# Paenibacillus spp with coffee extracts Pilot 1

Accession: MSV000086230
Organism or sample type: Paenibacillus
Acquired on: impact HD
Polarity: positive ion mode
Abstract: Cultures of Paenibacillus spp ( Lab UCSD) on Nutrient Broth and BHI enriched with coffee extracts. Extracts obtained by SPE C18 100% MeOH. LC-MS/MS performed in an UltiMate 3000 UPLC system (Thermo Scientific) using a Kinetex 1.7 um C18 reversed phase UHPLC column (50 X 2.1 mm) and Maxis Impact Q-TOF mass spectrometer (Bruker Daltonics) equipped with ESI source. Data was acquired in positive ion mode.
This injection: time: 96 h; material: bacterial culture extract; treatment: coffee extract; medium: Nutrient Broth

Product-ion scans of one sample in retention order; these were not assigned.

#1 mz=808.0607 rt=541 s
808.056 100
796.797 26
797.055 23
793.298 17
796.556 16
793.552 11
804.958 11
454.961 10
409.254 9
769.736 8
805.543 8
757.523 8
805.362 8
782.540 7

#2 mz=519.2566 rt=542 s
519.257 100
123.084 12
517.471 12
444.374 10
446.392 8
104.956 7
517.373 4
445.380 3
447.396 3
378.329 2
186.972 2
379.329 2
176.039 2
166.981 2

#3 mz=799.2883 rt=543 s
796.801 100
797.051 92
797.301 62
796.549 60
782.288 38
797.550 33
782.541 32
782.791 21
782.036 20
783.042 13
783.290 5
796.050 4

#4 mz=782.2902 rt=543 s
782.290 100
779.519 3
409.262 3
778.538 2
496.325 2
473.977 2
699.982 2
699.472 2
454.962 2
778.738 2
512.673 2
612.412 2
779.334 1
779.713 1

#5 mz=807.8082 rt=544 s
807.808 100
797.054 29
796.554 22
782.793 16
438.278 14
783.540 13
782.538 13
796.796 13
804.796 12
513.010 10
793.292 9
186.970 9
793.790 9
789.291 9

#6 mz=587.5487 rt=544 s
587.547 100
519.256 25
585.532 21
104.957 10
520.265 7
186.969 5
584.519 4
132.955 4
318.917 3
184.863 3
254.965 3
209.920 3
172.952 2
355.919 2

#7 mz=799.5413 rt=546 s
796.802 100
797.051 95
796.549 62
797.302 61
782.290 43
782.541 34
797.551 32
782.040 26
782.792 26
797.808 15
783.040 12
783.297 8
783.546 5
796.297 5

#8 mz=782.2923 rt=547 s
782.291 100
467.302 3
473.970 2
641.440 2
554.372 2
779.532 2
670.458 2
779.021 2
779.278 2
435.278 2
496.326 2
779.939 2
493.321 2
746.715 2

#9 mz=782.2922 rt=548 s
782.291 100
779.530 3
583.385 3
641.441 2
493.326 2
769.921 2
612.415 2
670.452 2
454.963 2
435.282 2
728.992 2
554.366 2
769.728 2
371.234 2

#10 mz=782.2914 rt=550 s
782.291 100
779.922 4
228.965 3
532.022 2
473.973 2
519.263 2
525.846 2
186.971 2
117.058 2
583.385 2
525.356 2
728.501 2
554.364 2
780.129 2

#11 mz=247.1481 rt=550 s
124.054 100
148.058 25
165.086 16
107.024 11
83.020 9
125.058 6
184.863 5
149.056 4
104.956 4
166.981 4
82.905 4

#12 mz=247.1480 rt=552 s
124.054 100
148.058 25
107.025 10
125.053 7
165.088 7
184.863 4
65.988 3
104.957 3
83.019 3

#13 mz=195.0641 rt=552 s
138.036 100
195.063 29
123.010 26
110.036 21
83.020 10
109.004 7
154.043 5
139.038 5

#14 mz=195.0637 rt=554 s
138.035 100
110.036 23
123.009 21
195.064 20
83.022 7
139.040 6
109.007 5

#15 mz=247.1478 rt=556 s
124.054 100
148.058 26
80.908 16
107.024 9
165.086 9
125.056 8
104.956 7
82.905 5
83.020 5
184.864 5

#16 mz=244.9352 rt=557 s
124.054 100
148.058 24
80.907 13
107.024 11
165.086 11
104.957 8
184.862 5
125.054 5
82.906 4

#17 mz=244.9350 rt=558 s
124.054 100
148.057 27
107.025 10
165.086 7
80.907 6
125.056 6

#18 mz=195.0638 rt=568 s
138.035 100
150.939 37
132.926 37
195.063 35
123.010 20
110.036 17
72.894 13
142.924 13
83.020 11
116.938 10
90.908 7
70.915 7
114.913 7
155.947 6

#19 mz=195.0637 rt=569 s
138.035 100
132.926 79
150.939 64
110.036 29
195.063 23
72.894 23
142.924 19
123.009 16
155.945 12
114.914 11
70.915 10
168.951 9
149.942 8
90.910 7

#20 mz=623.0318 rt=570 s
540.003 100
623.032 68
477.984 37
558.015 29
475.988 21
393.961 20
455.982 19
331.943 15
413.969 14
415.965 12
351.949 9
289.928 8
541.007 7
457.978 7

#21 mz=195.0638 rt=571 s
132.927 100
150.939 95
138.035 51
72.895 38
142.924 25
70.915 18
155.945 16
195.064 15
114.913 15
110.035 13
90.909 12
111.950 11
168.952 10
173.959 9

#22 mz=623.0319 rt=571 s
540.003 100
623.031 74
477.984 39
558.014 31
393.962 27
475.989 25
455.983 23
415.965 18
413.970 16
331.940 16
351.950 12
541.004 10
289.927 8
457.979 7

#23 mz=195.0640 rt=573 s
132.926 100
150.940 84
138.035 44
72.895 31
142.924 24
70.915 17
111.949 12
195.063 12
114.913 12
155.945 12
110.036 11
90.909 10
173.959 10
168.952 8

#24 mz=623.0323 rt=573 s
540.004 100
623.032 79
477.984 37
558.015 31
475.990 27
393.961 24
455.981 21
413.970 16
415.964 13
331.942 12
541.005 10
351.948 9
289.928 7
457.979 6

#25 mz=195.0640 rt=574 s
132.927 100
150.940 92
138.035 45
72.895 29
142.924 26
70.915 19
155.946 14
114.913 13
168.952 12
90.909 12
195.064 11
110.036 11
111.949 10
173.959 9

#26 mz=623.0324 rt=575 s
540.003 100
623.031 78
477.985 37
558.015 35
393.962 23
475.989 21
455.981 20
413.970 17
415.965 15
331.942 13
541.004 9
351.948 9
289.928 9
457.979 6

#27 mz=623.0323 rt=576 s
540.003 100
623.031 76
477.984 39
558.014 33
393.961 23
475.988 21
455.982 19
415.964 15
413.968 15
331.942 13
351.949 11
541.004 9
289.928 8
457.976 7

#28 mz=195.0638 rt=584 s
138.035 100
132.927 75
150.940 71
110.036 30
72.895 30
195.064 25
142.923 20
123.010 19
70.915 15
111.949 11
155.946 11
168.953 10
114.913 10
90.909 9

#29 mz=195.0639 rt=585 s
138.035 100
132.926 64
150.940 52
110.036 31
195.064 25
72.895 23
142.924 18
123.010 17
70.915 14
90.910 9
114.913 8
83.020 8
155.946 8
168.953 7

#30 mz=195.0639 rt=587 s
138.035 100
132.926 53
150.940 45
195.064 31
110.036 26
72.895 21
123.009 17
142.923 15
70.915 8
83.020 7
114.914 7
155.945 6
90.909 6
111.949 5

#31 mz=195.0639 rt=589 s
138.035 100
132.927 44
150.940 40
110.036 29
195.064 28
123.010 19
72.895 15
142.924 14
70.915 9
83.020 9
114.913 6
90.909 6
168.952 6
155.946 5

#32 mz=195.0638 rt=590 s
138.035 100
132.926 38
150.940 37
110.036 26
195.064 26
123.009 15
72.895 15
142.924 11
83.020 9
70.915 8
114.914 6
155.946 6
168.953 5
109.004 5

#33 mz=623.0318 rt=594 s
540.003 100
623.031 78
477.984 39
558.015 34
475.989 25
393.962 22
455.982 20
413.969 15
415.965 14
331.942 14
351.949 10
541.005 10
289.928 8
457.976 7

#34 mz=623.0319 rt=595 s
540.003 100
623.031 73
477.984 38
558.015 33
393.962 24
475.988 24
455.981 22
413.969 16
415.964 15
331.941 13
351.948 11
541.005 10
289.928 8
457.977 7

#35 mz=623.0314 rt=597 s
540.003 100
623.031 77
477.984 37
558.014 33
393.961 25
475.988 24
455.981 23
413.969 15
415.965 14
331.942 14
351.949 10
541.006 10
289.928 8
457.978 6

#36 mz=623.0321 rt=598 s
540.004 100
623.031 70
477.985 41
558.014 35
393.963 26
475.988 24
455.982 22
413.969 16
331.941 14
415.965 13
351.948 10
541.005 10
289.928 9
457.979 7

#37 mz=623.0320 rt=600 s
540.004 100
623.031 76
477.985 38
558.014 35
393.962 25
475.989 24
455.982 21
413.969 16
415.965 15
331.942 14
351.949 10
541.006 9
289.929 9
457.978 7
